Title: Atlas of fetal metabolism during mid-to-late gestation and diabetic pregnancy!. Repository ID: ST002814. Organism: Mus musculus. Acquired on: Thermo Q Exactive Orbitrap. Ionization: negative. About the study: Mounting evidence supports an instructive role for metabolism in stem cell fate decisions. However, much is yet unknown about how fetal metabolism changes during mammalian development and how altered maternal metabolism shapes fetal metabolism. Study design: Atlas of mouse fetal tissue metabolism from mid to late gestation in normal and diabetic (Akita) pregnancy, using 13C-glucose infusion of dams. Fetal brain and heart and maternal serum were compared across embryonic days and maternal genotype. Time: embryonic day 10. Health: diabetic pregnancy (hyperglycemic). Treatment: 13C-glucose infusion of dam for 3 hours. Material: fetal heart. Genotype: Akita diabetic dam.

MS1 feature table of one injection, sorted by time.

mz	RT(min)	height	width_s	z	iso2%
601.805	15.85	1.6e5	30	-	-
696.776	15.85	1.6e5	33	-	-
580.311	15.85	1.4e5	23	2	-
376.907	15.85	1.1e5	19	-	-
944.020	15.85	1.1e5	17	-	-
188.952	15.85	1.1e5	26	-	-
199.955	15.85	9.6e4	16	-	-
248.997	15.85	9.5e4	26	-	-
772.244	15.85	8.8e4	20	-	-
438.865	15.85	8.7e4	10	-	-
817.397	15.85	6.6e4	23	-	-
655.289	15.85	5.9e4	17	-	-
590.814	15.90	3.0e5	19	-	-
303.909	15.90	3.0e5	19	-	-
526.827	15.90	3.0e5	23	-	-
270.943	15.90	3.0e5	23	-	-
204.970	15.90	2.8e5	29	-	-
183.024	15.90	2.8e5	29	-	-
399.884	15.90	2.6e5	23	-	-
908.706	15.90	2.6e5	29	-	-
205.006	15.90	2.3e5	23	-	-
143.032	15.90	2.3e5	36	-	-
389.877	15.90	2.2e5	16	-	-
100.998	15.90	2.0e5	29	-	-
134.972	15.90	2.0e5	26	-	-
164.977	15.90	2.0e5	33	-	-
707.769	15.90	1.8e5	30	-	-
758.753	15.90	1.6e5	19	-	-
158.988	15.90	1.5e5	23	-	-
84.989	15.90	1.4e5	36	-	-
613.298	15.90	1.4e5	33	-	-
100.971	15.90	1.3e5	43	-	-
746.748	15.90	1.3e5	26	-	-
489.854	15.90	1.1e5	16	-	-
202.952	15.90	1.0e5	16	-	-
290.932	15.90	9.5e4	19	-	-
100.217	15.90	9.5e4	13	-	-
73.726	15.90	9.3e4	19	-	-
91.638	15.90	9.2e4	20	-	-
321.915	15.90	8.8e4	19	-	-
402.884	15.90	8.8e4	13	-	-
83.724	15.90	8.7e4	16	-	-
970.681	15.90	8.0e4	16	-	-
143.990	15.90	7.4e4	19	-	-
468.855	15.90	7.1e4	13	-	-
182.936	15.90	5.9e4	29	-	-
228.894	15.95	3.4e5	26	-	-
190.954	15.95	3.3e5	23	-	-
228.941	15.95	3.1e5	26	-	-
122.929	15.95	3.0e5	29	-	-
188.964	15.95	2.9e5	22	-	-
188.868	15.95	2.4e5	29	-	-
141.021	15.95	2.4e5	23	-	-
122.947	15.95	2.4e5	19	-	-
295.037	15.95	2.4e5	19	-	-
167.014	15.95	2.3e5	19	-	-
207.028	15.95	2.2e5	16	-	-
294.917	15.95	2.1e5	16	-	-
400.895	15.95	2.0e5	16	-	-
99.041	15.95	2.0e5	33	-	-
81.990	15.95	2.0e5	26	-	-
228.837	15.95	2.0e5	29	-	-
383.889	15.95	2.0e5	19	-	-
122.961	15.95	2.0e5	33	-	-
200.957	15.95	2.0e5	43	-	-
122.956	15.95	1.9e5	33	-	-
362.891	15.95	1.9e5	16	-	-
188.955	15.95	1.9e5	29	-	-
228.978	15.95	1.9e5	23	-	-
188.902	15.95	1.8e5	29	-	-
163.993	15.95	1.8e5	29	-	-
185.034	15.95	1.7e5	16	-	-
165.014	15.95	1.7e5	29	-	-
462.868	15.95	1.7e5	16	-	-
228.882	15.95	1.6e5	23	-	-
294.848	15.95	1.6e5	19	-	-
228.908	15.95	1.5e5	23	-	-
180.960	15.95	1.4e5	26	-	-
131.967	15.95	1.4e5	29	-	-
206.960	15.95	1.4e5	26	-	-
166.933	15.95	1.4e5	19	-	-
182.956	15.95	1.4e5	330	-	-
163.014	15.95	1.4e5	16	-	-
140.995	15.95	1.4e5	36	-	-
294.956	15.95	1.3e5	16	-	-
334.960	15.95	1.3e5	19	-	-
372.893	15.95	1.1e5	23	-	-
206.981	15.95	1.1e5	26	-	-
465.855	15.95	1.1e5	19	-	-
122.959	15.95	1.1e5	39	-	-
184.940	15.95	1.1e5	29	-	-
568.832	15.95	1.1e5	23	-	-
292.909	15.95	9.9e4	26	-	-
271.938	15.95	9.9e4	19	-	-
162.937	15.95	9.8e4	19	-	-
183.029	15.95	9.8e4	77	-	-
294.972	15.95	9.5e4	23	-	-
166.942	15.95	8.6e4	26	-	-
99.005	15.95	8.1e4	39	-	-
149.977	15.95	7.4e4	23	-	-
206.990	15.95	7.4e4	16	-	-
166.970	15.95	7.2e4	26	-	-
115.000	15.95	7.1e4	53	-	-
141.000	15.95	6.9e4	26	-	-
162.973	15.95	6.8e4	23	-	-
166.926	15.95	6.4e4	26	-	-
140.954	15.95	5.7e4	29	-	-
100.995	16.01	3.5e5	19	-	-
188.946	16.01	3.3e5	29	-	-
100.987	16.01	3.0e5	40	-	-
228.970	16.01	2.9e5	22	-	-
122.970	16.01	2.5e5	29	-	-
620.783	16.01	2.4e5	13	-	-
587.797	16.01	2.2e5	13	-	-
122.976	16.01	2.2e5	29	-	-
673.765	16.01	2.1e5	23	-	-
124.000	16.01	2.1e5	33	-	-
946.663	16.01	2.0e5	16	-	-
122.948	16.01	1.6e5	36	-	-
100.991	16.01	1.6e5	29	-	-
356.375	16.01	1.3e5	16	-	-
332.901	16.01	1.3e5	26	-	-
228.887	16.01	1.1e5	19	-	-
184.994	16.01	1.1e5	33	-	-
409.356	16.01	1.0e5	16	-	-
162.981	16.01	9.0e4	19	-	-
416.899	16.01	8.2e4	19	-	-
227.015	16.01	7.6e4	22	-	-
772.742	16.01	7.3e4	29	-	-
734.735	16.06	3.5e5	16	-	-
228.957	16.06	3.0e5	29	-	-
302.891	16.06	2.6e5	23	-	-
456.859	16.06	2.5e5	20	-	-
567.801	16.06	2.5e5	13	-	-
458.832	16.06	1.8e5	13	-	-
100.978	16.06	1.8e5	33	-	-
122.974	16.06	1.5e5	33	-	-
100.989	16.06	1.3e5	36	-	-
180.925	16.06	8.1e4	26	-	-
350.894	16.06	7.9e4	23	-	-
578.772	16.12	3.1e5	17	-	-
383.856	16.12	2.8e5	13	-	-
856.672	16.12	2.4e5	13	-	-
359.870	16.12	2.2e5	20	-	-
750.708	16.12	2.0e5	13	-	-
290.894	16.12	1.5e5	26	-	-
309.893	16.12	1.3e5	20	-	-
100.992	16.12	1.3e5	27	-	-
622.762	16.12	9.8e4	17	-	-
140.960	16.12	9.1e4	20	-	-
224.922	16.12	8.3e4	24	-	-
166.981	16.12	8.0e4	13	-	-
181.947	16.12	7.3e4	24	-	-
272.901	16.12	6.7e4	20	-	-
204.893	16.12	5.6e4	24	-	-
286.916	16.12	5.0e4	20	-	-
424.829	16.17	3.2e5	17	-	-
266.914	16.17	3.0e5	27	-	-
100.996	16.17	2.8e5	20	-	-
100.974	16.17	2.7e5	36	-	-
371.847	16.17	2.0e5	37	-	-
269.901	16.17	2.0e5	23	-	-
660.718	16.17	1.9e5	34	1	-
872.648	16.17	1.4e5	17	-	-
138.896	16.17	1.3e5	20	-	-
766.683	16.17	1.3e5	34	-	-
116.974	16.17	1.2e5	17	-	-
477.811	16.17	1.1e5	20	-	-
203.929	16.17	1.0e5	20	-	-
375.844	16.17	1.0e5	20	-	-
182.897	16.17	9.7e4	102	-	-
166.935	16.17	8.4e4	36	-	-
638.736	16.17	8.2e4	20	-	-
180.951	16.17	8.1e4	24	-	-
206.929	16.17	7.9e4	23	-	-
101.013	16.17	7.4e4	31	-	-
189.932	16.17	7.2e4	24	-	-
554.754	16.23	2.9e5	24	-	-
488.782	16.23	2.8e5	27	-	-
532.772	16.23	2.8e5	24	-	-
344.862	16.23	2.1e5	24	-	-
158.949	16.23	1.8e5	27	-	-
269.880	16.23	1.7e5	24	-	-
594.746	16.23	1.5e5	20	-	-
116.992	16.23	1.3e5	24	-	-
204.990	16.23	1.3e5	17	-	-
888.621	16.23	1.3e5	31	-	-
472.833	16.23	1.2e5	20	-	-
676.692	16.23	1.2e5	24	-	-
309.873	16.23	1.2e5	20	-	-
163.936	16.23	1.1e5	34	-	-
141.973	16.23	1.0e5	24	-	-
366.869	16.23	1.0e5	20	-	-
534.770	16.23	8.4e4	14	-	-
116.941	16.23	7.3e4	24	-	-
98.947	16.23	6.5e4	17	-	-
325.867	16.23	5.0e4	17	-	-
890.619	16.23	3.6e4	27	-	-
260.906	16.29	3.4e5	24	-	-
464.763	16.29	3.3e5	17	-	-
